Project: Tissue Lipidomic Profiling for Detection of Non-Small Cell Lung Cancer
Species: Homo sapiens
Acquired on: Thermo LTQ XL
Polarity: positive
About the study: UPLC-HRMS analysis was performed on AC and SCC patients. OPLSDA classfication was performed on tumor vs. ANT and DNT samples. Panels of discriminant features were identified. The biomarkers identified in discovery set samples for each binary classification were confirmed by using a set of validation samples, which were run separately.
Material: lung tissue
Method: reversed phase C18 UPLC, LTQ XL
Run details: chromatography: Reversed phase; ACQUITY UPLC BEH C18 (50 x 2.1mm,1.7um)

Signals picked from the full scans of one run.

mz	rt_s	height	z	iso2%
786.698	584	3.4e4	-	-
735.439	584	3.4e4	-	-
1488.128	584	3.2e4	-	-
733.602	584	2.8e4	-	-
226.128	584	2.0e4	-	-
776.558	585	7.6e4	1	-
761.712	585	3.5e4	-	-
757.555	585	3.4e4	-	-
742.537	585	2.5e4	-	-
784.586	586	6.6e4	1	-
1483.149	586	5.0e4	-	-
820.582	586	4.5e4	-	-
840.541	586	3.1e4	-	-
762.630	586	3.1e4	-	-
203.156	586	1.8e4	-	-
822.635	587	4.3e4	-	-
840.609	587	4.0e4	-	-
761.484	587	3.4e4	-	-
786.809	587	3.4e4	-	-
171.912	588	5.9e4	-	-
171.800	588	5.7e4	-	-
772.584	588	3.0e4	-	-
812.548	588	2.8e4	-	-
197.240	588	2.5e4	-	-
834.597	588	2.2e4	-	-
785.086	588	2.1e4	-	-
171.801	589	8.1e4	-	-
761.512	589	3.8e4	-	-
732.590	589	2.4e4	-	-
189.982	589	2.3e4	-	-
174.802	590	1.2e5	-	-
193.360	590	3.1e4	-	-
866.590	590	2.6e4	-	-
786.779	591	8.3e4	-	-
787.521	591	7.7e4	-	-
734.512	591	7.1e4	-	-
796.325	591	5.4e4	-	-
786.892	591	4.8e4	-	-
734.624	591	4.5e4	-	-
789.007	591	2.9e4	-	-
